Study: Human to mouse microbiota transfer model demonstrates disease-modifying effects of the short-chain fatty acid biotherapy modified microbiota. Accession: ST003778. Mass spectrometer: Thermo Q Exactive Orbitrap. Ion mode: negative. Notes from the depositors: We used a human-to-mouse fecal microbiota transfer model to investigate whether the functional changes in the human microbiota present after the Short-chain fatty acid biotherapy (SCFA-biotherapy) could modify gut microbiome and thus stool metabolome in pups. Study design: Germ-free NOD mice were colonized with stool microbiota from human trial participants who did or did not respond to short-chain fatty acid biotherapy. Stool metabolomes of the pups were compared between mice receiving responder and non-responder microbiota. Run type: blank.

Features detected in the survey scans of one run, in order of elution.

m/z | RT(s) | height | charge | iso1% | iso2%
713.473 | 1168 | 4.1e4 | - | - | -
238.913 | 1169 | 5.7e4 | - | - | -
317.866 | 1169 | 4.5e4 | - | - | -
311.891 | 1169 | 4.0e4 | - | - | -
594.743 | 1169 | 3.6e4 | - | - | -
329.875 | 1170 | 5.2e4 | - | - | -
253.888 | 1171 | 9.8e4 | - | - | -
272.923 | 1171 | 5.1e4 | - | - | -
318.878 | 1172 | 5.7e4 | - | - | -
352.863 | 1172 | 5.1e4 | - | - | -
296.873 | 1173 | 3.8e4 | - | - | -
312.916 | 1174 | 4.7e4 | - | - | -
370.866 | 1175 | 5.8e4 | - | - | -
310.877 | 1176 | 7.8e4 | - | - | -
420.821 | 1176 | 3.7e4 | - | - | -
597.388 | 1177 | 3.7e4 | - | - | -
489.303 | 1178 | 1.2e5 | - | - | -
208.935 | 1178 | 6.5e4 | - | - | -
299.882 | 1178 | 4.2e4 | - | - | -
412.832 | 1178 | 3.7e4 | - | - | -
416.841 | 1178 | 3.6e4 | - | - | -
334.896 | 1179 | 9.7e4 | - | - | -
410.824 | 1180 | 8.5e4 | - | - | -
564.766 | 1180 | 3.6e4 | - | - | -
452.811 | 1181 | 4.8e4 | - | - | -
331.847 | 1181 | 4.0e4 | - | - | -
314.858 | 1182 | 4.8e4 | - | - | -
140.919 | 1183 | 9.0e4 | - | - | -
450.816 | 1183 | 8.6e4 | - | - | -
406.816 | 1183 | 3.6e4 | - | - | -
309.878 | 1184 | 6.7e4 | - | - | -
500.817 | 1185 | 5.0e4 | - | - | -
360.823 | 1185 | 4.3e4 | - | - | -
451.812 | 1185 | 4.1e4 | - | - | -
540.763 | 1185 | 3.7e4 | - | - | -
326.867 | 1186 | 9.9e4 | - | - | -
306.870 | 1186 | 8.8e4 | - | - | -
472.805 | 1186 | 4.7e4 | - | - | -
594.744 | 1186 | 3.6e4 | - | - | -
359.851 | 1188 | 8.2e4 | - | - | -
552.758 | 1188 | 4.8e4 | - | - | -
258.909 | 1189 | 3.9e4 | - | - | -
344.877 | 1189 | 3.7e4 | - | - | -
429.822 | 1189 | 5.5e4 | - | - | -
306.898 | 1190 | 9.0e4 | - | - | -
417.812 | 1190 | 4.2e4 | - | - | -
220.902 | 1191 | 7.1e4 | - | - | -
409.824 | 1191 | 6.8e4 | - | - | -
379.848 | 1191 | 6.5e4 | - | - | -
333.880 | 1192 | 5.5e4 | - | - | -
480.792 | 1192 | 3.6e4 | - | - | -
376.839 | 1193 | 6.1e4 | - | - | -
400.867 | 1193 | 6.1e4 | - | - | -
372.858 | 1193 | 3.8e4 | - | - | -
430.818 | 1194 | 1.1e5 | - | - | -
296.872 | 1195 | 4.0e4 | - | - | -
316.869 | 1197 | 6.7e4 | - | - | -
462.808 | 1197 | 4.0e4 | - | - | -
551.760 | 1197 | 3.7e4 | - | - | -
434.843 | 1198 | 8.4e4 | - | - | -
265.896 | 1198 | 6.6e4 | - | - | -
260.879 | 1198 | 4.0e4 | - | - | -
308.882 | 1202 | 1.2e5 | - | - | -
402.838 | 1202 | 4.1e4 | - | - | -
437.808 | 1202 | 4.0e4 | - | - | -
300.894 | 1204 | 7.9e4 | - | - | -
349.855 | 1204 | 7.4e4 | - | - | -
482.802 | 1204 | 3.8e4 | - | - | -
341.868 | 1205 | 1.0e5 | - | - | -
353.876 | 1205 | 4.6e4 | - | - | -
433.827 | 1205 | 4.4e4 | - | - | -
483.801 | 1205 | 4.0e4 | - | - | -
361.865 | 1206 | 6.6e4 | - | - | -
307.151 | 1206 | 4.0e4 | - | - | -
352.894 | 1207 | 5.4e4 | - | - | -
351.865 | 1208 | 4.6e4 | - | - | -
286.922 | 1208 | 4.4e4 | - | - | -
575.761 | 1208 | 3.7e4 | - | - | -
394.850 | 1210 | 1.7e5 | - | - | -
273.884 | 1210 | 8.5e4 | - | - | -
504.793 | 1210 | 5.2e4 | - | - | -
421.834 | 1210 | 4.3e4 | - | - | -
419.823 | 1211 | 5.7e4 | - | - | -
422.833 | 1211 | 5.1e4 | - | - | -
480.792 | 1211 | 4.4e4 | - | - | -
550.760 | 1212 | 3.7e4 | - | - | -
291.895 | 1213 | 7.2e4 | - | - | -
471.807 | 1214 | 4.0e4 | - | - | -
289.901 | 1214 | 3.7e4 | - | - | -
479.794 | 1217 | 5.7e4 | - | - | -
414.846 | 1217 | 4.0e4 | - | - | -
371.860 | 1217 | 4.0e4 | - | - | -
338.860 | 1218 | 1.3e5 | - | - | -
142.917 | 1218 | 8.9e4 | - | - | -
312.900 | 1218 | 6.7e4 | - | - | -
263.887 | 1219 | 3.9e4 | - | - | -
554.767 | 1220 | 3.6e4 | - | - | -
350.869 | 1221 | 1.0e5 | - | - | -
494.799 | 1221 | 6.5e4 | - | - | -
626.735 | 1222 | 4.0e4 | - | - | -
586.754 | 1224 | 3.7e4 | - | - | -
206.938 | 1226 | 3.8e4 | - | - | -
248.911 | 1227 | 3.6e4 | - | - | -
452.811 | 1229 | 3.6e4 | - | - | -
358.856 | 1230 | 1.0e5 | - | - | -
356.842 | 1230 | 7.3e4 | - | - | -
512.782 | 1230 | 5.3e4 | - | - | -
503.795 | 1230 | 4.2e4 | - | - | -
403.850 | 1231 | 4.4e4 | - | - | -
401.838 | 1232 | 5.2e4 | - | - | -
514.792 | 1232 | 4.4e4 | - | - | -
336.862 | 1232 | 3.8e4 | - | - | -
411.838 | 1233 | 6.1e4 | - | - | -
368.851 | 1233 | 4.7e4 | - | - | -
464.819 | 1235 | 3.9e4 | - | - | -
498.777 | 1235 | 3.7e4 | - | - | -
246.930 | 1236 | 1.5e5 | 1 | 15 | -
369.850 | 1236 | 5.6e4 | - | - | -
368.871 | 1237 | 4.2e4 | - | - | -
341.844 | 1237 | 3.6e4 | - | - | -
418.824 | 1238 | 4.7e4 | - | - | -
317.865 | 1238 | 3.6e4 | - | - | -
488.780 | 1238 | 3.6e4 | - | - | -
426.812 | 1241 | 4.3e4 | - | - | -
383.853 | 1242 | 4.8e4 | - | - | -
399.828 | 1243 | 5.2e4 | - | - | -
428.826 | 1244 | 9.5e4 | - | - | -
472.805 | 1244 | 5.1e4 | - | - | -
404.808 | 1244 | 3.8e4 | - | - | -
408.829 | 1245 | 6.4e4 | - | - | -
315.869 | 1245 | 5.2e4 | - | - | -
540.762 | 1245 | 4.1e4 | - | - | -
544.772 | 1245 | 4.0e4 | - | - | -
501.785 | 1246 | 3.7e4 | - | - | -
654.717 | 1247 | 3.7e4 | - | - | -
536.783 | 1248 | 4.3e4 | - | - | -
398.828 | 1248 | 5.5e4 | - | - | -
511.783 | 1248 | 4.2e4 | - | - | -
418.826 | 1248 | 4.2e4 | - | - | -
339.872 | 1249 | 5.1e4 | - | - | -
453.824 | 1250 | 5.5e4 | - | - | -
337.860 | 1250 | 3.6e4 | - | - | -
486.810 | 1251 | 4.0e4 | - | - | -
406.816 | 1253 | 5.0e4 | - | - | -
303.861 | 1254 | 5.9e4 | - | - | -
391.841 | 1255 | 7.1e4 | - | - | -
461.811 | 1256 | 5.7e4 | - | - | -
572.752 | 1260 | 4.4e4 | - | - | -
594.745 | 1261 | 3.9e4 | - | - | -
236.915 | 1262 | 3.8e4 | - | - | -
245.901 | 1265 | 6.1e4 | - | - | -
263.887 | 1265 | 5.4e4 | - | - | -
512.781 | 1265 | 3.7e4 | - | - | -
247.912 | 1266 | 1.4e5 | - | - | -
336.862 | 1266 | 3.6e4 | - | - | -
323.857 | 1267 | 6.3e4 | - | - | -
212.914 | 1268 | 4.0e4 | - | - | -
542.770 | 1270 | 3.8e4 | - | - | -
509.773 | 1270 | 3.6e4 | - | - | -
372.856 | 1271 | 4.2e4 | - | - | -
348.855 | 1272 | 4.9e4 | - | - | -
521.779 | 1272 | 3.6e4 | - | - | -
365.842 | 1273 | 5.8e4 | - | - | -
345.846 | 1273 | 5.6e4 | - | - | -
290.894 | 1273 | 4.8e4 | - | - | -
317.882 | 1273 | 4.2e4 | - | - | -
554.768 | 1273 | 3.8e4 | - | - | -
305.874 | 1275 | 1.5e5 | - | - | -
459.799 | 1275 | 4.2e4 | - | - | -
583.750 | 1275 | 3.6e4 | - | - | -
353.834 | 1276 | 4.4e4 | - | - | -
386.835 | 1276 | 3.7e4 | - | - | -
522.778 | 1277 | 4.8e4 | - | - | -
636.731 | 1277 | 3.8e4 | - | - | -
337.860 | 1278 | 3.9e4 | - | - | -
286.894 | 1279 | 8.4e4 | - | - | -
510.773 | 1279 | 4.6e4 | - | - | -
270.875 | 1279 | 6.3e4 | - | - | -
373.830 | 1280 | 4.3e4 | - | - | -
378.830 | 1280 | 3.6e4 | - | - | -
572.751 | 1281 | 4.2e4 | - | - | -
562.754 | 1281 | 3.8e4 | - | - | -
312.860 | 1282 | 5.5e4 | - | - | -
250.880 | 1283 | 4.9e4 | - | - | -
336.861 | 1283 | 4.6e4 | - | - | -
143.916 | 1285 | 8.3e4 | - | - | -
458.802 | 1285 | 5.2e4 | - | - | -
358.829 | 1285 | 4.7e4 | - | - | -
488.780 | 1285 | 3.6e4 | - | - | -
388.833 | 1286 | 1.4e5 | - | - | -
262.888 | 1286 | 4.9e4 | - | - | -
469.796 | 1286 | 4.2e4 | - | - | -
592.745 | 1286 | 4.2e4 | - | - | -
444.798 | 1287 | 5.8e4 | - | - | -
396.823 | 1287 | 4.6e4 | - | - | -
518.770 | 1287 | 3.5e4 | - | - | -
394.823 | 1288 | 4.5e4 | - | - | -
436.809 | 1288 | 3.8e4 | - | - | -
297.886 | 1289 | 1.3e5 | - | - | -
346.877 | 1289 | 1.2e5 | - | - | -
